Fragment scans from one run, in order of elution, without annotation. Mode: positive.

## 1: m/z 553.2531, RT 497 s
strong:
553.2547
weak:
419.1816 228.8229 415.8989 520.7368 244.1144 545.9879 480.4759 230.9261 416.8748 466.1829 229.1301 420.1932 220.9319 312.0901 314.9976 400.1136 518.3234

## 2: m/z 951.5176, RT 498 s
strong:
553.2551
medium:
554.2612 421.2563
weak:
422.2486 597.8843 589.2871 453.2193 707.4044 390.8835 556.2622 828.2194 729.2958 885.1846 947.4520 425.1852 563.2264 375.3255 434.8593

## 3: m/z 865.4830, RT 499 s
strong:
553.2569
medium:
554.2595 555.2599
weak:
533.5176 516.2277 665.3771 685.7479 419.1883 467.8820 862.4944 211.0577 443.2290 226.9511 335.2351 553.1808 754.7272 411.3061 557.1265

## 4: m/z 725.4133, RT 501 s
strong:
335.2179 336.2228
medium:
413.1853 414.1872 273.0269
weak:
416.2772 274.0455 412.3082 311.1840 231.0141 346.2346 348.3115 225.0932 415.1880 680.9464 207.1038 260.0548 383.2058

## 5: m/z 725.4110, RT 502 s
strong:
335.2185
medium:
336.2211 413.1847 414.1924
weak:
413.2635 338.2276 379.2614 98.9926 218.8103 669.7177 337.2316 495.3530 223.0970 414.2852 105.0694 337.0936 436.3094 226.8914

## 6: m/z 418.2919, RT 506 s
strong:
418.2913
medium:
416.2721
weak:
350.8977 375.1794 275.0315 314.1471 171.0615 359.1327 262.0871 227.1323 361.2418 370.8703 381.0891 284.1866 380.1805 326.8452 335.8515 405.0978

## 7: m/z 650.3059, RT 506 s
strong:
335.2172
medium:
336.2243 622.2565 621.2708 647.4759 593.2726 647.4310 263.1224 548.2300 577.2758 475.2082 648.4470 449.2076 225.0842 579.2859 549.2454 392.2150 602.8444

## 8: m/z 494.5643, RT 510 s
strong:
494.5657
weak:
288.9211 279.8083 475.2728 177.1186 434.9717 266.1361 389.2605 418.2899 432.2819 90.9756 258.2541 180.1884 379.7770 466.8797 381.1979 270.3187 278.1760

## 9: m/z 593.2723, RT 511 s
strong:
593.2745
medium:
533.2562
weak:
460.2185 461.2352 590.3648 534.2593 591.3699 447.2206 560.2657 547.2339 505.2435 546.2537 561.2529 564.2380 562.2783 447.6779 494.5870 205.0837

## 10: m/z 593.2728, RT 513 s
strong:
593.2753
medium:
590.3659 591.3636 533.2524 460.2233
weak:
447.2176 461.2421 561.2755 562.2953 262.1480 575.2487 462.2389 492.2508 534.2554 547.2294 459.2223 324.1845 397.3481

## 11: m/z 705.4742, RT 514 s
strong:
373.2671
medium:
374.2727 705.4706 375.2772
weak:
593.1786 373.3159 507.2794 670.9648 265.1085 678.9322 283.1039 376.2779 591.3139 122.0944 408.3250 226.9394 372.2416 441.2539

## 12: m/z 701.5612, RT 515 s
strong:
373.2687
medium:
374.2734
weak:
250.1720 297.7347 670.4492 214.9326 660.1768 505.1504 428.2774 337.2572 375.2875 485.3354 606.1719 183.0665 226.9547 315.2028 325.1742 362.9218

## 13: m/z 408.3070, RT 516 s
strong:
250.1773 221.1738
medium:
266.1747 220.1652 251.1795 150.0885 406.2614 222.1781 206.1508 406.2925 151.0949 136.0673 165.1144 122.0581 267.1756 371.1671 248.1645 192.1351

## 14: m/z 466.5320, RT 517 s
strong:
466.5324
weak:
226.9452 463.3024 322.1985 380.3007 180.0762 351.2845 391.8839 442.3623 319.3220 135.0462 369.0442 423.6930 233.0921 446.3857 377.1286 262.9222 283.1842

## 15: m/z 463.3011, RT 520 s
strong:
463.3025
weak:
331.2113 351.2779 351.1820 313.1988 426.9272 461.3599 136.0100 222.1495 124.0017 423.2874 223.1444 252.1337 442.1950 211.0346 422.1825 159.9915 373.2182

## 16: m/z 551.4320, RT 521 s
strong:
549.3378
medium:
413.8445 313.2056 551.4327 331.2166 404.3442 295.1986 422.3493 296.1973 404.8452 276.1584 294.2319
weak:
413.3428 257.2518 485.2938 422.8453 371.0953 207.0687

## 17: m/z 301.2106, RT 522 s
strong:
301.2110
medium:
258.2496 276.2581 257.2499 240.2466
weak:
271.1766 258.1421 299.3165 241.2404 181.0202 261.1920 168.1446 257.1485 145.1339 299.0273 169.0206 184.1398 281.0314

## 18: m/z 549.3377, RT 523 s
strong:
549.3391
medium:
546.3666
weak:
413.3556 377.1898 235.1347 547.3728 547.4255 425.3582 489.3183 203.1019 313.2084 422.3437 303.2272 288.2136 528.9813 179.1481 257.2427 471.9726

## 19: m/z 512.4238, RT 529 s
strong:
456.3110 266.1364 410.2082 230.1158 344.1801 248.1261 202.1229 374.2273 338.2478 339.2681 158.9605
medium:
468.3264 175.1062 460.2598 337.2371 349.2365 473.0112 367.2520

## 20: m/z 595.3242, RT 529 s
strong:
595.3290 593.2756
medium:
534.2615 522.2952 533.2537 568.2959 422.2283 479.2410 421.2361
weak:
424.2551 448.2525 407.2523 431.2872 551.4354 331.2827 493.2676 296.1883 567.1265

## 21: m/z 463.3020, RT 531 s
strong:
463.3044
medium:
458.3483 461.3513 191.1104 242.2816 434.8639 131.0837 174.0252 95.0873 321.2134 330.9962 312.2381 165.0927 250.1562 322.2594 135.0579 190.1185 249.0337

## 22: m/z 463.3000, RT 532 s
strong:
463.3061 191.1050 163.1142 242.2811 327.2161 203.9680 237.0579 191.1243 351.2908 133.1013 386.2391 135.0548 345.3057 278.1264 296.1469 121.1046 329.2028 148.1127

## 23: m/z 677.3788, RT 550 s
strong:
677.3813
medium:
675.4732 390.2574 381.2978 466.5262
weak:
516.3727 514.8046 613.8007 90.9775 134.9976 309.2069 182.1091 295.1509 164.1019 191.1297 512.3510 542.9697 158.9670

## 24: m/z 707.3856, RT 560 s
strong:
707.3917
weak:
226.9506 704.8654 519.4126 618.5641 582.3421 678.1091 494.5623 261.1539 480.5555 364.1858 577.3626 290.2075 417.1765 294.8676 275.2134 288.9205 416.2745

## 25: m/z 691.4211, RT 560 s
strong:
691.4203
weak:
158.9635 687.5613 379.2425 665.3476 487.3815 226.9466 288.9171 689.6659 314.8535 219.1758 481.4023 652.9463 317.2347 430.9057 322.1598 299.1345 352.8508

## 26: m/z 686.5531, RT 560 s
strong:
683.3794 539.3267 686.5455 235.1274 226.9576 275.9865 201.1271 684.5093 149.0542 683.9783
medium:
248.1178 330.1710 644.7840 658.4504 416.2786 655.4157 220.9295 368.1579

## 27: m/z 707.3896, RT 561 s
strong:
707.3913
weak:
158.9645 408.1911 331.1830 446.9073 705.4695 364.1785 226.9498 417.2776 291.1435 398.8012 649.4814 154.0817 346.1973 466.5313 332.0797 480.2738 511.1622

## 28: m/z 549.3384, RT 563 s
strong:
549.3381
medium:
225.0753 439.2254
weak:
305.1290 527.9877 197.0827 235.1340 472.4909 226.0764 244.1082 167.0700 546.4004 220.9438 438.2234 478.1230 522.3862 135.0507 251.0949

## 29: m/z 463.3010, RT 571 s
strong:
463.3014
weak:
386.6649 415.1454 135.0484 227.9506 158.9669 96.0815 105.9790 461.2156 460.7840 178.0546 127.1531 368.1459 339.1638 351.8487 388.1300 218.9513 442.8811

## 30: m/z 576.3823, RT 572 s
strong:
576.3828
medium:
306.8922 561.2834 523.7659 513.4592
weak:
533.0807 574.3982 365.1049 158.9644 461.3139 515.3461 253.0984 530.9874 523.5564 269.1318 518.1919 317.0000 371.1574

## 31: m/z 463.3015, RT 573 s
strong:
463.3020
weak:
226.9518 351.1840 135.0577 448.8825 460.4125 461.3920 352.1789 460.2887 332.0323 319.9018 216.9182 450.0344 230.1163 356.9556 423.3182 424.9596 278.1426

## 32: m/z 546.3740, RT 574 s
strong:
546.3727
medium:
543.3870 544.3692 207.0649 291.1603 249.1843 216.9006 183.0663 434.2577 107.9634 179.0653 489.3226 189.0577 412.4087 394.2512 544.6726 184.8885 135.0068

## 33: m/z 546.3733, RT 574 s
strong:
546.3770 544.3586
medium:
543.3879 235.1325 252.8863 477.8576 377.1877 216.9153 185.0835 193.0494 179.0660 253.1396 311.1577 376.9197 364.2119 243.0924
weak:
137.0648 509.9882

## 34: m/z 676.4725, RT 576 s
strong:
390.2582 676.4712
medium:
309.2015 391.2639 346.2698
weak:
136.0365 372.2467 463.3031 347.2726 407.2593 406.2368 608.3236 673.4886 507.2764 589.8034 470.9255 517.3400 277.1407

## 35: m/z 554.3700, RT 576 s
strong:
554.3674
medium:
551.3505 552.6140
weak:
259.0781 552.3582 319.2502 158.9642 543.3709 319.1862 531.2299 536.9794 257.0683 433.2664 185.0810 342.3450 344.9055 315.1385 491.3290

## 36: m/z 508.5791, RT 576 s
strong:
508.5803
medium:
506.3406 505.3495
weak:
285.3346 466.3241 276.7863 317.6662 422.4600 226.9478 463.3719 301.1505 318.1417 506.7968 197.0741 447.0243 330.0366 375.8728 307.9197

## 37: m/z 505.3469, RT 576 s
strong:
505.3511
medium:
287.8244 372.8998 503.3376 269.1381 440.8098 255.9335 437.2359 456.8274 95.0774 270.3115 391.2806 437.7729 463.3761 151.0993 184.8893 243.9462 321.8550

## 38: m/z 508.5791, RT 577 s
strong:
508.5787
medium:
505.3585 256.2681 506.5582 393.2182
weak:
464.2294 306.8954 226.9569 334.0152 179.0705 416.8014 506.3439 269.1350 194.1902 270.3052 282.2769 118.9131 317.2515

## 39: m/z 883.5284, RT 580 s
strong:
883.5300
weak:
226.9508 605.3277 790.6968 881.6879 544.9328 200.9523 366.2010 406.2560 747.7065 492.5436 388.8401 416.1315 555.8024 702.8647 380.8130 238.7736 661.4363

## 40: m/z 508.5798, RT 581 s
strong:
508.5817
medium:
346.7974 443.1495
weak:
427.3584 189.9428 464.9592 499.3696 505.3068 505.3489 308.8115 357.2642 496.8865 212.1144 499.8589 203.0989 256.3034 257.9406 335.1769

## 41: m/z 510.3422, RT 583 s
strong:
508.5794 510.3423
medium:
508.3524
weak:
270.3056 234.1525 358.2733 144.0857 195.8526 254.2938 271.1603 69.0198 499.8592 506.4575 401.2654 416.2050 468.2827 507.8694 370.7784

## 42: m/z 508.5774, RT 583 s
strong:
508.5797
weak:
506.5762 463.3155 197.0259 505.3382 267.0954 506.3588 277.2938 195.1680 262.8997 270.3187 489.4658 323.2355 486.8186 274.1938 461.1649 190.0032 397.2231

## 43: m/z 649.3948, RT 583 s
strong:
649.3918 647.4261
medium:
646.4238 647.3757 334.2156 241.1037 430.9093 466.5358 351.2062 177.0933 368.2762 590.3771 223.0987 205.0826 478.3307
weak:
109.0665 131.0897 356.8883

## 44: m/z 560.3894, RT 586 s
strong:
560.3884 197.0806
medium:
179.0704 151.0728 133.0659 448.2705 279.0842 504.3617
weak:
109.0644 449.2617 558.5656 276.1200 249.1530 134.8982 182.1305 558.3782 230.1617 500.3726

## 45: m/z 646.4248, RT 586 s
strong:
646.4280
medium:
644.4089 534.3073 234.1515 362.1624 262.1463
weak:
263.1666 208.1360 334.2111 235.1310 474.2787 280.1512 317.1703 472.2595 146.1138 191.0718 226.9505 244.2047

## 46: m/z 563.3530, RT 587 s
strong:
563.3545 560.3917 561.3936
medium:
336.1454 391.2025 226.9532 179.0767 227.9510 362.9290 151.0772 239.0953 388.2366 419.7575 294.9461
weak:
288.9237 560.1285 278.1464 197.0785

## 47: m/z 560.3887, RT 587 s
strong:
560.3881 558.3773
medium:
390.2650 446.2538 263.1224 288.9205 336.1412 153.0830 390.1960 320.1800 230.1590 239.1019 322.1739
weak:
500.3625 542.8867 179.0736 478.3365 245.1390

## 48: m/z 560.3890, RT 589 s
strong:
560.3917 558.3796
medium:
197.0832 446.2523 226.9519 263.1326 391.2098 477.3170
weak:
158.8996 157.1033 427.9692 448.2669 236.1376 271.9150 557.3371 126.9717 179.0702 181.1218

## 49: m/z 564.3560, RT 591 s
strong:
197.0806 564.3563 226.9522 179.0690 430.9114 561.3863
medium:
162.0583 294.9405 391.2017 161.0607 562.3923 561.3008 449.2789 356.9104 162.0760 220.9408 278.1425 296.8559

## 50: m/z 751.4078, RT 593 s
strong:
709.3796 711.3777 710.3809
medium:
712.3873 226.9510 612.7851
weak:
709.6775 712.4691 464.2556 506.0273 548.1713 679.4716 479.3381 671.7996 315.0683 413.2581 749.3457 158.9633

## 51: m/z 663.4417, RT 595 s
strong:
663.4397 348.2262 519.3669 349.2297
medium:
617.4279 380.2148 179.1039 291.1927 661.4563 226.9507 207.1332 395.2389 304.2325 235.1315 365.2265 618.4718 659.4521 393.2236

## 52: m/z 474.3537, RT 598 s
strong:
474.3566
medium:
472.3447
weak:
153.0536 171.0638 365.1940 417.2429 283.1990 226.9533 172.0722 138.0558 466.5662 125.0597 401.8120 337.1697 383.3033 300.2127 135.0446 362.9373

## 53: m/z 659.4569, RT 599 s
strong:
659.4625
medium:
547.3313 348.2256 334.1346 599.4293 269.1495 487.3245 293.2144 439.1912 465.3226 333.1454 357.2518 273.1173 293.1761 417.2760 184.8904 353.2021
weak:
601.4456

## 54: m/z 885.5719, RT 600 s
strong:
495.2993
medium:
496.3029 494.5640 413.2666 495.5699
weak:
414.2674 885.5830 497.3073 496.5708 226.9486 301.1359 415.2705 158.9646 494.3122 492.5409 410.4676 494.9084 495.1345

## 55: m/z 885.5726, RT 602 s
strong:
494.5640 495.2980
medium:
495.5674 413.2635 496.3024 414.2656
weak:
496.5744 497.3102 226.9479 493.2833 885.5748 883.5453 333.2846 210.0323 498.3605 494.3782 261.2562 458.0921

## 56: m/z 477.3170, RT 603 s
strong:
477.3184
medium:
474.3558 475.3595
weak:
153.0524 394.2631 413.2651 250.1091 125.0600 425.7360 391.2841 384.9182 135.0463 418.2541 329.8351 264.2667 408.3694 474.7988 418.3029

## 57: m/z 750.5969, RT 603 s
strong:
413.2657
medium:
414.2675 711.3786 709.3811
weak:
415.2746 712.3793 710.3762 301.1401 226.9500 399.1712 746.4808 360.3237 712.0475 397.2490 167.8429 243.9500 291.2728 319.1551

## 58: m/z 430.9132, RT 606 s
strong:
391.2827 226.9516 392.2851
medium:
429.2826 158.9628 210.9565
weak:
320.8565 429.2657 109.1018 293.1709 428.4336 203.9052 390.9348 428.2895 390.9860 362.9223 360.3221

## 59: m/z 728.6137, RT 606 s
strong:
391.2820
medium:
392.2859 393.2936
weak:
361.2180 279.1549 659.4426 456.8281 361.3195 413.2664 682.7751 686.4516 314.2245 388.2562 261.1296 358.0583 660.7851 432.3040 677.2736

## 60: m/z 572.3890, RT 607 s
strong:
572.3911
medium:
202.1214 400.2433 288.1207 248.1285
weak:
348.1329 220.1311 460.2693 235.1300 513.3737 401.2575 200.9462 336.9246 237.8981 93.0700 142.0645 337.2352 172.9687

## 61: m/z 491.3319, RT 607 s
strong:
491.3351 391.2841 413.2567
medium:
489.3137 270.3116 248.1237 374.8055 489.7993 242.2829 426.1013 488.8217 167.0676 235.1281 337.0562 472.8461 266.1301 384.7812 346.9273

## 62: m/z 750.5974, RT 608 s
strong:
413.2660 709.3782 711.3795
medium:
710.3853 712.3806 414.2684 226.9501
weak:
494.5691 260.7259 166.0119 746.5048 650.7654 374.2893 359.1930 485.1912 392.1771 448.2386 259.1728

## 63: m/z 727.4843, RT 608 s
strong:
391.2813
medium:
392.2864 658.4318 727.4858 685.4417 388.2440 413.2682 391.3317 659.4285 361.2163 393.2963
weak:
391.3601 320.8566 243.9312 279.1661 415.1863 361.3099 226.9512

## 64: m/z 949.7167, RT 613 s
strong:
486.3522
medium:
487.3563 226.9528 561.3723 488.3661 158.9621 413.2685 491.3357 201.1608 494.5648 430.9010 714.6706 334.8929 487.2008 374.2313 841.4003
weak:
243.9499 492.3321

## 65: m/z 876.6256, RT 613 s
strong:
486.3543
medium:
487.3596 488.3538 873.5911 413.2684 374.2323 226.9495 874.6282 410.4673 536.5843
weak:
508.5828 231.1048 830.7998 345.9161 430.9175 522.6011 304.9485 447.9094

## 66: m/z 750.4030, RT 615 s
strong:
709.3848 711.3799 710.3798
medium:
413.2654 712.3912 158.9647 274.1676
weak:
199.1532 713.3785 301.1385 469.3130 747.6369 693.2377 704.9199 222.1134 747.8578 276.1914 277.1581

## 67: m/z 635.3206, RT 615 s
strong:
635.3235
medium:
561.2836 562.2874
weak:
533.2499 563.3041 461.2279 362.9233 564.3048 633.4151 430.9109 607.2963 226.9513 589.2826 608.2896 519.2602 460.2265 447.2157 534.2581

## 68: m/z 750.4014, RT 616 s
strong:
709.3787 711.3795
medium:
710.3809 413.2665 415.2746 712.3833 732.5596
weak:
391.2812 279.1862 419.1989 294.9460 138.9036 158.9585 362.9486 216.9126 292.8749 424.4926 148.1079

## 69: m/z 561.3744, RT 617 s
strong:
561.3772
medium:
558.5539 237.1116 558.4414 559.3837 559.5553 133.9772 449.2762
weak:
389.2251 559.5142 236.1302 198.0648 316.0089 205.1235 238.1192 220.9292 447.7198 200.9519

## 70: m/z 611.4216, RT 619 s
strong:
611.4230
medium:
226.9570 272.2004
weak:
608.6837 252.8772 609.4549 243.1859 277.1415 277.1779 370.1809 312.1117 336.2421 402.2150 442.8693 133.8394 200.9629 404.9018 377.3841

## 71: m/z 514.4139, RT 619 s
strong:
514.4177
medium:
413.2692 512.3928 511.8211 274.8006 317.8067 314.1861 378.9089 511.5886 165.1260 246.8120 318.7938 511.3157 414.2625 463.7845 289.7836 146.1140 158.9736

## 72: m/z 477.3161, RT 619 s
strong:
477.3199
medium:
474.3610 475.3313 413.2719 356.3097 474.2931 457.3222 184.8834 361.4260 205.8883 306.8981 256.2942 282.2675 185.8833 250.8998 364.7557 167.1063 433.2345

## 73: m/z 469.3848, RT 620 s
strong:
469.3874
medium:
466.5343 467.5357
weak:
462.3841 200.8731 467.3116 290.0887 432.2533 448.1119 445.9658 197.0523 168.8889 438.9577 158.9647 215.2568 363.1004 199.0016 200.9527

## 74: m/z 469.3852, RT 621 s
strong:
469.3861 467.5377 466.5337
weak:
242.2871 466.3165 290.0240 226.9753 423.8652 379.4048 219.0193 233.1790 302.2886 404.2850 411.1974 268.3034 462.7989 466.7980 265.9619

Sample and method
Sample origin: Cyanobacteria
Mass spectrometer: maXis
Preparation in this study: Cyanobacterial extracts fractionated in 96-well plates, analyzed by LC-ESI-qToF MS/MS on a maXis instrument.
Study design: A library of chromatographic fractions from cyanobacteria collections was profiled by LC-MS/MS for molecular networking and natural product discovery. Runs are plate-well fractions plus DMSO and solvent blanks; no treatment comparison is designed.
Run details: method: LC-ESI-qToF MS/MS, maXis
Project: Cyanobacteria
